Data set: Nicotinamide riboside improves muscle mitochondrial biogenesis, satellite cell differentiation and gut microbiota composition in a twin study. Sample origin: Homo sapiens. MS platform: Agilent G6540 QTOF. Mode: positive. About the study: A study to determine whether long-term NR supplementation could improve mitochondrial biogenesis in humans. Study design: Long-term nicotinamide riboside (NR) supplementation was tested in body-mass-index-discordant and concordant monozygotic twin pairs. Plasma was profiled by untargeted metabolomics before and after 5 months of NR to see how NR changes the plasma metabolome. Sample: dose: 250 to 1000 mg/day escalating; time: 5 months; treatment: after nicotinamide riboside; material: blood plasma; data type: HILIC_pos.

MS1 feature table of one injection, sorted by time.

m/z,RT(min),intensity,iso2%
116.071,7.15,1.6e3,-
403.151,7.15,1.2e3,-
158.093,7.15,7.9e2,-
521.127,7.15,7.5e2,-
152.117,7.15,6.5e2,-
184.143,7.15,5.7e2,-
193.140,7.15,4.9e2,-
395.359,7.16,7.8e2,-
208.133,7.16,4.3e2,-
295.077,7.16,4.2e2,-
628.497,7.16,4.0e2,-
225.131,7.17,6.5e2,-
150.111,7.17,4.2e2,-
172.955,7.18,4.7e2,-
369.001,7.19,6.9e2,-
195.185,7.21,4.3e2,-
675.675,7.22,5.3e2,-
243.287,7.23,4.2e2,-
104.071,7.25,1.3e3,-
308.294,7.25,7.5e2,-
169.060,7.25,5.7e2,-
251.181,7.25,4.4e2,-
103.050,7.25,4.2e2,-
257.223,7.26,6.8e2,-
176.120,7.28,7.5e2,-
229.200,7.28,6.1e2,-
181.133,7.28,5.1e2,-
644.493,7.28,4.1e2,-
493.120,7.29,9.7e2,-
347.140,7.29,8.7e2,-
349.137,7.29,7.7e2,-
198.157,7.29,4.7e2,-
492.113,7.29,4.0e2,-
84.081,7.30,2.0e3,-
129.102,7.30,1.2e3,-
169.096,7.30,6.1e2,-
171.095,7.30,5.6e2,-
124.039,7.30,4.2e2,-
255.157,7.31,7.9e2,-
322.284,7.32,4.3e2,-
